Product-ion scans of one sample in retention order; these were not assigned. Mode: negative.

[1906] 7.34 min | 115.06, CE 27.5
{"peakList": [[71.02, 2], [96.89, 1], [114.94, 100]]}

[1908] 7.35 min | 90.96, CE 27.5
{"peakList": [[59.00, 5], [71.00, 9], [89.07, 3], [91.02, 100]]}

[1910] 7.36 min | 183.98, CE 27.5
{"peakList": [[57.17, 20], [68.92, 6], [89.01, 46], [90.03, 10], [93.11, 9], [94.90, 6], [97.10, 10], [101.40, 11], [108.96, 57], [111.06, 6], [122.84, 8], [125.07, 12], [137.19, 16], [139.06, 94], [139.99, 13], [141.08, 9], [153.14, 13], [154.02, 7], [155.12, 10], [164.92, 100], [168.10, 9], [184.12, 6]]}

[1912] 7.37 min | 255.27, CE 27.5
{"peakList": [[112.97, 2], [179.26, 3], [210.15, 7], [211.08, 16], [223.01, 3], [226.28, 3], [233.25, 8], [233.87, 2], [234.93, 2], [236.86, 100], [238.06, 8], [239.01, 3], [245.88, 21], [246.60, 13], [255.13, 51]]}

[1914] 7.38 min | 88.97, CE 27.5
{"peakList": [[88.06, 8], [88.95, 100]]}

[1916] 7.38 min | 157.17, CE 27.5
{"peakList": [[72.89, 1], [84.04, 1], [86.96, 1], [112.07, 1], [113.05, 8], [113.96, 1], [127.10, 1], [129.09, 1], [138.87, 4], [139.85, 1], [157.06, 100]]}

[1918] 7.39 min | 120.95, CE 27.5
{"peakList": [[76.85, 2], [120.94, 100]]}

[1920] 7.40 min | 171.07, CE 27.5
{"peakList": [[57.04, 2], [67.03, 1], [74.96, 1], [76.87, 1], [83.10, 1], [83.91, 1], [96.88, 1], [97.69, 2], [108.72, 3], [112.77, 4], [114.91, 1], [125.02, 6], [126.98, 28], [127.95, 4], [132.22, 1], [140.16, 2], [142.11, 2], [151.87, 2], [152.93, 16], [154.17, 2], [154.94, 1], [171.09, 100]]}

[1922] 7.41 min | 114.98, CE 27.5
{"peakList": [[59.00, 1], [97.00, 1], [114.99, 100]]}

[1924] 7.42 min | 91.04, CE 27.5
{"peakList": [[58.95, 4], [70.91, 9], [89.02, 5], [90.93, 100]]}

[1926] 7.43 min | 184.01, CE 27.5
{"peakList": [[56.97, 14], [58.05, 3], [74.07, 3], [88.90, 31], [101.05, 6], [109.17, 6], [111.15, 2], [112.15, 2], [113.00, 4], [122.87, 4], [125.06, 10], [139.07, 67], [140.00, 6], [141.00, 14], [146.84, 3], [148.37, 2], [148.98, 2], [153.05, 10], [156.20, 8], [165.00, 100], [166.07, 23], [175.95, 2]]}

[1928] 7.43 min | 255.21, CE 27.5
{"peakList": [[210.69, 13], [232.56, 8], [235.96, 10], [236.93, 100], [237.98, 14], [245.22, 5], [246.04, 20], [247.02, 2], [255.25, 35]]}

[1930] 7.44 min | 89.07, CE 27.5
{"peakList": [[59.07, 1], [88.92, 100]]}

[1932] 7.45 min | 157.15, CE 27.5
{"peakList": [[98.88, 1], [101.07, 1], [112.07, 1], [113.11, 8], [114.01, 1], [127.93, 1], [129.05, 1], [139.02, 6], [157.06, 100]]}

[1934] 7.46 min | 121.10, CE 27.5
{"peakList": [[76.84, 3], [93.08, 1], [120.90, 100]]}

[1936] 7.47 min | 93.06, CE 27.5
{"peakList": [[92.92, 100]]}

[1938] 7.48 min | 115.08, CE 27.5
{"peakList": [[70.91, 1], [87.10, 1], [97.04, 1], [114.93, 100]]}

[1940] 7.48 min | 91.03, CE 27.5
{"peakList": [[59.03, 6], [70.94, 5], [88.97, 3], [90.95, 100]]}

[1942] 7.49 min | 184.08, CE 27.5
{"peakList": [[56.94, 6], [69.06, 5], [73.01, 3], [88.91, 25], [92.01, 4], [97.96, 7], [100.38, 4], [108.95, 18], [111.02, 3], [112.03, 4], [113.08, 9], [121.10, 4], [122.90, 6], [138.83, 60], [140.00, 7], [141.09, 20], [147.09, 4], [153.04, 4], [155.11, 5], [164.97, 100], [166.17, 14], [167.08, 8]]}

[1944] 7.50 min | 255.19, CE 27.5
{"peakList": [[158.35, 5], [166.36, 11], [173.95, 2], [179.44, 5], [181.06, 3], [192.16, 3], [195.12, 3], [197.28, 3], [209.24, 8], [210.27, 6], [211.09, 16], [212.11, 3], [226.17, 5], [233.93, 8], [236.21, 16], [236.90, 100], [237.95, 22], [240.99, 10], [244.97, 3], [245.96, 38], [246.90, 28], [255.26, 49]]}

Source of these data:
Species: Rattus norvegicus
MS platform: Thermo Q Exactive Orbitrap
Preparation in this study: Brain hemisphere flash frozen in liquid nitrogen; reversed phase ACE Excel 2 C18-PFP column (100 x 2.1 mm, 2 um); Thermo Q Exactive Orbitrap, positive and negative modes.
This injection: method: negative mode, reversed phase C18-PFP; material: brain tissue; chromatography: Reversed phase; ACE Excel 2 C18-PFP (100 x 2.1mm, 2um)
Data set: Cocaine administration and withdrawal
